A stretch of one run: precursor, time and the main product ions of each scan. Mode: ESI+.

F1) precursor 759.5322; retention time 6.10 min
| m/z | rel. int. |
|---|---|
| 125.0011 | 7 |
| 184.0736 | 100 |
| 185.0766 | 38 |
| 757.1371 | 7 |

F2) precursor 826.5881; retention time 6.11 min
| m/z | rel. int. |
|---|---|
| 184.0749 | 2 |
| 309.2782 | 14 |
| 341.3035 | 4 |
| 481.3910 | 2 |
| 483.3592 | 2 |
| 535.3941 | 2 |
| 627.5301 | 41 |
| 641.5502 | 17 |
| 739.4507 | 4 |
| 739.4709 | 5 |
| 759.5555 | 3 |
| 759.5772 | 2 |
| 773.6090 | 2 |
| 780.5497 | 2 |
| 781.5477 | 3 |
| 791.6436 | 2 |
| 809.5501 | 3 |
| 818.0512 | 3 |
| 818.0901 | 2 |
| 826.5768 | 100 |

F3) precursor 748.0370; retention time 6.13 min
| m/z | rel. int. |
|---|---|
| 125.0067 | 9 |
| 184.0725 | 100 |
| 185.0793 | 30 |
| 283.2643 | 19 |
| 309.2681 | 15 |
| 309.2905 | 6 |
| 720.5488 | 8 |
| 739.0068 | 34 |
| 748.0402 | 49 |

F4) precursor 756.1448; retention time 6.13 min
| m/z | rel. int. |
|---|---|
| 184.0758 | 100 |
| 566.5189 | 50 |

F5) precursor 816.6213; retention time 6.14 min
| m/z | rel. int. |
|---|---|
| 184.0740 | 14 |
| 758.5681 | 100 |
| 816.6178 | 22 |

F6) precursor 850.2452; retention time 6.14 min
| m/z | rel. int. |
|---|---|
| 221.0830 | 8 |
| 267.0035 | 9 |
| 281.0540 | 17 |
| 297.0827 | 7 |
| 309.2845 | 17 |
| 341.0226 | 3 |
| 355.0666 | 26 |
| 371.0879 | 4 |
| 371.1047 | 27 |
| 417.3552 | 15 |
| 429.1021 | 15 |
| 445.1188 | 22 |
| 721.4932 | 3 |
| 758.5253 | 3 |
| 758.5680 | 21 |
| 832.7221 | 11 |
| 850.2513 | 100 |

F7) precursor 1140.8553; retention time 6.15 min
| m/z | rel. int. |
|---|---|
| 741.5663 | 11 |
| 758.5547 | 100 |
| 759.5985 | 16 |
| 764.5740 | 5 |
| 780.5402 | 39 |

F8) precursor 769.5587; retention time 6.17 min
| m/z | rel. int. |
|---|---|
| 184.0737 | 68 |
| 185.0739 | 9 |
| 283.2617 | 5 |
| 478.3269 | 5 |
| 564.4957 | 6 |
| 586.4849 | 8 |
| 597.4750 | 5 |
| 597.4894 | 8 |
| 627.5273 | 5 |
| 628.5189 | 7 |
| 709.4592 | 4 |
| 710.4823 | 10 |
| 721.4761 | 16 |
| 724.4194 | 5 |
| 751.5417 | 4 |
| 758.5714 | 100 |

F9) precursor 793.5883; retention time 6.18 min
| m/z | rel. int. |
|---|---|
| 184.0738 | 16 |
| 185.0771 | 3 |
| 597.4722 | 4 |
| 603.5263 | 3 |
| 604.5309 | 14 |
| 652.5278 | 3 |
| 721.4929 | 2 |
| 740.5755 | 2 |
| 747.4807 | 3 |
| 759.5805 | 3 |
| 760.5685 | 5 |
| 776.5792 | 3 |
| 780.5497 | 15 |
| 784.5776 | 42 |
| 785.5834 | 25 |
| 793.5860 | 100 |

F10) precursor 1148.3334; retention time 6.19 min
| m/z | rel. int. |
|---|---|
| 758.5394 | 33 |
| 758.5725 | 100 |
| 780.5593 | 25 |
| 784.5470 | 8 |
| 1148.3326 | 35 |

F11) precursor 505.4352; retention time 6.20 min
| m/z | rel. int. |
|---|---|
| 59.0639 | 47 |
| 59.0851 | 3 |
| 165.0895 | 3 |
| 259.1624 | 2 |
| 427.3381 | 4 |
| 429.3770 | 22 |
| 445.3538 | 2 |
| 505.4375 | 100 |

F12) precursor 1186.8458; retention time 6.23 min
| m/z | rel. int. |
|---|---|
| 283.2563 | 9 |
| 651.4699 | 4 |
| 740.5117 | 15 |
| 784.5760 | 53 |
| 806.5634 | 20 |
| 807.5543 | 16 |
| 807.5782 | 22 |
| 808.5709 | 16 |
| 808.5973 | 17 |
| 830.5574 | 13 |
| 1186.8599 | 100 |

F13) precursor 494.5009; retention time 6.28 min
| m/z | rel. int. |
|---|---|
| 175.1107 | 5 |
| 228.2209 | 6 |
| 228.2299 | 30 |
| 266.2845 | 95 |
| 403.3581 | 4 |
| 476.4809 | 100 |
| 476.5067 | 36 |

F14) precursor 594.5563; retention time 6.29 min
| m/z | rel. int. |
|---|---|
| 59.0631 | 23 |
| 262.2535 | 10 |
| 275.1975 | 9 |
| 577.4354 | 5 |
| 594.5583 | 100 |

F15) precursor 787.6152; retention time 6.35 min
| m/z | rel. int. |
|---|---|
| 184.0725 | 100 |
| 185.0768 | 47 |
| 186.0779 | 21 |
| 187.0792 | 5 |
| 207.9958 | 19 |
| 429.2283 | 6 |
| 579.5437 | 10 |
| 580.5422 | 23 |
| 587.5356 | 7 |
| 601.5099 | 12 |
| 602.5179 | 57 |
| 734.5965 | 7 |
| 741.5790 | 5 |
| 769.5455 | 5 |

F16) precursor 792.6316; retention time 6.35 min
| m/z | rel. int. |
|---|---|
| 184.0732 | 41 |
| 479.3714 | 8 |
| 501.3596 | 15 |
| 605.5526 | 9 |
| 606.5516 | 17 |
| 607.5565 | 58 |
| 651.5338 | 100 |
| 734.5698 | 77 |
| 739.5905 | 47 |
| 757.6057 | 18 |

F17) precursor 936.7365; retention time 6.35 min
| m/z | rel. int. |
|---|---|
| 275.2050 | 2 |
| 277.2188 | 4 |
| 293.2062 | 3 |
| 467.3734 | 4 |
| 491.3886 | 2 |
| 505.3479 | 4 |
| 507.4091 | 2 |
| 521.3734 | 2 |
| 587.4644 | 3 |
| 589.4741 | 17 |
| 591.5027 | 3 |
| 607.5015 | 6 |
| 609.4394 | 2 |
| 609.4594 | 2 |
| 627.4537 | 9 |
| 627.4753 | 2 |
| 643.4995 | 3 |
| 645.4573 | 5 |
| 661.4947 | 2 |
| 677.5026 | 5 |
| 759.5647 | 2 |
| 767.6031 | 3 |
| 769.5779 | 2 |
| 783.6040 | 4 |
| 785.6404 | 2 |
| 797.6321 | 3 |
| 801.6201 | 2 |
| 847.6846 | 3 |
| 860.5580 | 4 |
| 865.6819 | 19 |
| 867.6817 | 2 |
| 876.4886 | 3 |
| 883.7047 | 29 |
| 901.6835 | 10 |
| 901.7115 | 8 |
| 936.7462 | 100 |

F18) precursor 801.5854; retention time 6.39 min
| m/z | rel. int. |
|---|---|
| 184.0718 | 15 |
| 219.1779 | 7 |
| 742.5748 | 13 |
| 743.5711 | 100 |
| 801.5852 | 29 |

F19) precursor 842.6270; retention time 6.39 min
| m/z | rel. int. |
|---|---|
| 184.0746 | 8 |
| 403.3105 | 6 |
| 543.3809 | 5 |
| 647.4412 | 4 |
| 655.5425 | 5 |
| 655.5622 | 13 |
| 656.5537 | 11 |
| 656.5791 | 12 |
| 657.5710 | 100 |
| 742.5668 | 4 |
| 783.4845 | 4 |
| 784.5840 | 85 |
| 842.6175 | 45 |

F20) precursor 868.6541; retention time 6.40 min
| m/z | rel. int. |
|---|---|
| 184.0741 | 13 |
| 495.3585 | 4 |
| 537.3704 | 5 |
| 755.5577 | 6 |
| 810.5934 | 100 |
| 833.6591 | 12 |
| 850.6649 | 5 |
| 868.6556 | 64 |

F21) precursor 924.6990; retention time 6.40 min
| m/z | rel. int. |
|---|---|
| 275.1949 | 28 |
| 291.1910 | 22 |
| 313.2660 | 23 |
| 429.3727 | 9 |
| 467.3760 | 9 |
| 547.4677 | 49 |
| 561.4417 | 15 |
| 563.4656 | 46 |
| 617.4236 | 32 |
| 761.5427 | 24 |
| 855.6716 | 100 |
| 906.7346 | 13 |

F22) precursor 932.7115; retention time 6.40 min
| m/z | rel. int. |
|---|---|
| 273.1764 | 2 |
| 275.1979 | 5 |
| 503.3505 | 3 |
| 602.4467 | 3 |
| 603.4552 | 8 |
| 604.4628 | 4 |
| 607.4142 | 6 |
| 641.4362 | 7 |
| 655.5572 | 30 |
| 734.5915 | 6 |
| 756.5499 | 3 |
| 775.5639 | 5 |
| 797.6037 | 5 |
| 811.6037 | 2 |
| 845.6646 | 5 |
| 863.6293 | 5 |
| 863.6625 | 5 |
| 863.6832 | 7 |
| 879.6371 | 3 |
| 879.6735 | 32 |
| 897.6519 | 9 |
| 897.6674 | 14 |
| 897.7027 | 4 |
| 914.6846 | 9 |
| 914.7370 | 7 |
| 915.6602 | 5 |
| 932.7104 | 100 |

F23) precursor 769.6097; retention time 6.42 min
| m/z | rel. int. |
|---|---|
| 579.5325 | 12 |
| 580.5366 | 100 |
| 752.5493 | 8 |

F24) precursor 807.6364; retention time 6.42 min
| m/z | rel. int. |
|---|---|
| 184.0729 | 23 |
| 490.3773 | 1 |
| 516.3906 | 2 |
| 577.5297 | 2 |
| 579.5405 | 8 |
| 579.5504 | 3 |
| 580.5197 | 2 |
| 580.5375 | 5 |
| 600.4958 | 6 |
| 605.5427 | 8 |
| 622.5373 | 2 |
| 624.5001 | 14 |
| 682.3041 | 3 |
| 734.5627 | 34 |
| 748.4687 | 2 |
| 748.4970 | 14 |
| 748.5335 | 3 |
| 754.5850 | 4 |
| 754.6237 | 4 |
| 772.6111 | 10 |
| 772.6349 | 3 |
| 790.5612 | 6 |
| 790.6000 | 5 |
| 807.6345 | 100 |

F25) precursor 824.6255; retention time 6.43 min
| m/z | rel. int. |
|---|---|
| 184.0725 | 10 |
| 277.2154 | 3 |
| 453.3642 | 3 |
| 491.3412 | 7 |
| 747.5674 | 6 |
| 755.6097 | 5 |
| 756.5457 | 4 |
| 766.5704 | 65 |
| 771.6008 | 6 |
| 789.6153 | 10 |
| 807.6287 | 6 |
| 824.6353 | 100 |

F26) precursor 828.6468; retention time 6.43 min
| m/z | rel. int. |
|---|---|
| 184.0743 | 19 |
| 311.2874 | 16 |
| 437.3340 | 4 |
| 459.2182 | 33 |
| 467.3727 | 13 |
| 531.3747 | 6 |
| 546.2539 | 30 |
| 590.4734 | 5 |
| 629.5374 | 15 |
| 643.5703 | 25 |
| 688.4713 | 7 |
| 740.5106 | 25 |
| 741.4747 | 100 |
| 769.5992 | 7 |
| 770.5934 | 29 |
| 770.6164 | 12 |
| 775.6113 | 6 |
| 810.5874 | 16 |
| 810.6237 | 10 |
| 811.5969 | 4 |
| 811.6290 | 4 |

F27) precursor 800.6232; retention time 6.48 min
| m/z | rel. int. |
|---|---|
| 184.0732 | 19 |
| 742.5751 | 100 |

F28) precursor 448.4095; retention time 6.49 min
| m/z | rel. int. |
|---|---|
| 165.0917 | 40 |
| 406.3748 | 8 |
| 431.3893 | 100 |

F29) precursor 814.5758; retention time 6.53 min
| m/z | rel. int. |
|---|---|
| 629.5461 | 100 |
| 760.5886 | 11 |

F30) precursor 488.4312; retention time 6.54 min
| m/z | rel. int. |
|---|---|
| 59.0640 | 5 |
| 165.0933 | 12 |
| 430.3793 | 100 |
| 471.3879 | 7 |
| 488.4274 | 23 |

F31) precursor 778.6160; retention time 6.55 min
| m/z | rel. int. |
|---|---|
| 179.1401 | 5 |
| 277.2183 | 18 |
| 465.3416 | 5 |
| 467.3598 | 10 |
| 467.3763 | 23 |
| 505.3563 | 50 |
| 579.5307 | 23 |
| 589.4803 | 33 |
| 593.5397 | 11 |
| 593.5613 | 4 |
| 603.5319 | 4 |
| 609.5069 | 4 |
| 637.5481 | 4 |
| 761.5940 | 100 |

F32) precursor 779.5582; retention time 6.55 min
| m/z | rel. int. |
|---|---|
| 277.2071 | 2 |
| 277.2213 | 4 |
| 278.2186 | 5 |
| 445.2823 | 3 |
| 467.3684 | 6 |
| 468.3803 | 9 |
| 478.2538 | 3 |
| 478.3222 | 12 |
| 504.3332 | 10 |
| 504.3603 | 3 |
| 505.3110 | 3 |
| 505.3317 | 3 |
| 505.3495 | 7 |
| 506.3466 | 9 |
| 506.3626 | 5 |
| 577.5220 | 2 |
| 580.5359 | 9 |
| 589.4645 | 2 |
| 589.4954 | 4 |
| 590.4718 | 7 |
| 590.4965 | 19 |
| 592.5016 | 6 |
| 596.5320 | 14 |
| 610.5248 | 7 |
| 618.5019 | 5 |
| 618.5140 | 3 |
| 638.4358 | 4 |
| 638.5142 | 4 |
| 651.4395 | 7 |
| 720.5325 | 20 |
| 744.6161 | 3 |
| 760.5682 | 8 |
| 761.5864 | 5 |
| 762.5895 | 46 |
| 779.5630 | 100 |

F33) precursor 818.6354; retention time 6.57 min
| m/z | rel. int. |
|---|---|
| 184.0727 | 16 |
| 760.5821 | 100 |
| 818.6257 | 30 |

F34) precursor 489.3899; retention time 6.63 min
| m/z | rel. int. |
|---|---|
| 133.0940 | 4 |
| 137.0900 | 4 |
| 169.0871 | 5 |
| 345.2860 | 27 |
| 429.3507 | 15 |
| 429.3781 | 100 |
| 431.3769 | 53 |
| 447.3471 | 8 |
| 447.3851 | 65 |
| 489.3946 | 8 |

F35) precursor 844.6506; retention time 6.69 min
| m/z | rel. int. |
|---|---|
| 184.0735 | 12 |
| 786.6000 | 100 |
| 844.6510 | 21 |

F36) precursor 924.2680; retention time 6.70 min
| m/z | rel. int. |
|---|---|
| 221.0744 | 3 |
| 223.0636 | 2 |
| 223.0708 | 1 |
| 267.0004 | 8 |
| 281.0528 | 3 |
| 297.0850 | 4 |
| 341.0125 | 11 |
| 355.0722 | 17 |
| 371.1029 | 14 |
| 415.0376 | 2 |
| 429.0822 | 10 |
| 429.0986 | 3 |
| 429.1082 | 3 |
| 445.1066 | 3 |
| 445.1238 | 5 |
| 445.1375 | 1 |
| 503.1227 | 6 |
| 810.6055 | 3 |
| 854.6798 | 4 |
| 889.2166 | 13 |
| 889.2576 | 2 |
| 889.2786 | 1 |
| 924.2656 | 100 |

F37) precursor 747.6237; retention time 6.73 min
| m/z | rel. int. |
|---|---|
| 184.0735 | 27 |
| 185.0763 | 7 |
| 186.0792 | 3 |
| 604.5383 | 3 |
| 605.5425 | 4 |
| 606.5438 | 19 |
| 747.6238 | 100 |

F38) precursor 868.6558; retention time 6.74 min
| m/z | rel. int. |
|---|---|
| 184.0722 | 12 |
| 810.5966 | 100 |

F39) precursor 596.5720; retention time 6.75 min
| m/z | rel. int. |
|---|---|
| 59.0637 | 20 |
| 237.2117 | 1 |
| 262.2307 | 1 |
| 264.2687 | 3 |
| 298.2415 | 2 |
| 300.2603 | 2 |
| 325.2407 | 5 |
| 339.2871 | 2 |
| 353.2642 | 1 |
| 409.3228 | 1 |
| 519.4183 | 1 |
| 520.5087 | 4 |
| 538.5084 | 1 |
| 561.4708 | 6 |
| 561.5003 | 2 |
| 561.5211 | 1 |
| 579.4819 | 2 |
| 596.5697 | 100 |

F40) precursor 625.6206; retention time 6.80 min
| m/z | rel. int. |
|---|---|
| 88.1159 | 15 |
| 496.2665 | 43 |
| 538.5165 | 7 |
| 552.3282 | 19 |
| 608.3965 | 100 |

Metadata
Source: Homo sapiens
Treatment: vehicle control (untreated)
Material: white adipose tissue
Method: positive ion mode
Title: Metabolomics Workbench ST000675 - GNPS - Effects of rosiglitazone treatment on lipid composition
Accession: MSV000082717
